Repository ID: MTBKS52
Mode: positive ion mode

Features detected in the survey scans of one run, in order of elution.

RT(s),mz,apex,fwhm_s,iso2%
3,258.894,1.5e1,4,-
9,186.965,3.7e1,7,-
10,158.006,1.9e1,7,-
10,258.895,1.5e1,4,-
11,128.956,5.4e1,13,-
11,135.953,1.8e1,6,-
12,142.966,1.9e1,9,-
12,112.960,1.6e1,5,-
13,135.949,2.2e1,25,-
18,143.963,3.2e1,10,-
19,241.889,1.6e1,9,-
21,145.936,2.0e1,3,-
23,158.008,2.0e1,3,-
26,186.964,3.9e1,10,-
27,117.938,2.9e1,10,-
31,139.973,1.7e1,2,-
31,158.007,1.8e1,9,-
32,128.956,5.1e1,15,-
32,143.966,2.6e1,9,-
36,142.969,2.2e1,6,-
37,118.946,1.6e1,7,-
38,117.938,2.8e1,8,-
39,143.965,2.5e1,7,-
40,146.171,4.5e1,4,-
40,159.966,1.8e1,3,-
41,146.167,4.1e1,4,-
42,612.898,6.1e1,3,-
42,528.893,5.8e1,3,-
42,496.914,5.5e1,3,-
42,556.867,5.4e1,3,-
42,497.913,3.7e1,3,-
42,814.801,3.3e1,3,-
42,105.005,3.2e1,4,-
42,899.812,3.0e1,3,-
42,145.946,2.9e1,4,-
42,453.900,2.6e1,3,-
42,153.037,2.6e1,4,-
42,752.877,2.2e1,3,-
42,817.774,2.1e1,4,-
42,884.317,1.5e1,2,-
43,703.793,7.4e1,4,-
43,524.908,7.0e1,4,-
43,100.028,5.7e1,5,-
43,481.863,5.2e1,4,-
43,498.912,5.0e1,4,-
43,611.890,4.8e1,4,-
43,446.830,4.7e1,2,-
43,900.796,3.8e1,3,-
43,110.267,3.6e1,3,-
43,784.833,3.5e1,4,-
43,482.865,3.5e1,3,-
43,585.890,3.1e1,3,-
43,753.876,3.0e1,3,-
43,116.991,3.0e1,4,-
43,582.904,2.9e1,4,-
43,569.853,2.7e1,3,-
43,902.780,2.7e1,2,-
43,789.805,2.4e1,3,-
43,484.854,2.2e1,3,-
43,886.318,2.1e1,3,-
43,110.313,2.0e1,3,-
43,816.792,1.9e1,3,-
43,270.952,7.1e1,4,-
43,475.785,5.7e1,4,-
43,614.872,5.5e1,3,-
43,327.903,5.0e1,4,-
43,123.045,4.4e1,5,-
43,610.894,3.7e1,4,-
43,559.849,3.6e1,3,-
43,226.992,3.5e1,4,-
43,328.908,2.4e1,3,-
43,267.938,2.4e1,3,-
43,897.792,1.9e1,4,-
44,269.954,5.6e1,4,-
44,301.904,4.9e1,4,-
44,300.907,4.8e1,4,-
44,133.004,3.4e1,4,-
44,149.959,2.9e1,4,-
44,637.824,2.1e1,3,-
44,682.831,2.0e1,4,-
44,715.789,1.9e1,3,-
44,386.928,5.0e1,3,-
44,130.020,3.4e1,4,-
44,367.884,2.2e1,3,-
44,584.901,2.2e1,4,-
47,778.657,7.4e1,2,-
48,1474.294,4.3e1,2,-
50,540.788,2.8e1,4,-
51,305.140,7.4e1,5,-
51,223.980,5.7e1,2,-
51,133.064,4.6e1,3,-
51,298.999,4.6e1,4,-
51,348.785,4.2e1,4,-
51,118.092,3.3e1,4,-
52,149.071,4.6e1,5,-
52,285.015,2.2e1,3,-
53,366.888,2.0e1,3,-
54,304.163,2.7e1,6,-
55,263.092,5.4e1,4,-
55,475.180,4.5e1,3,-
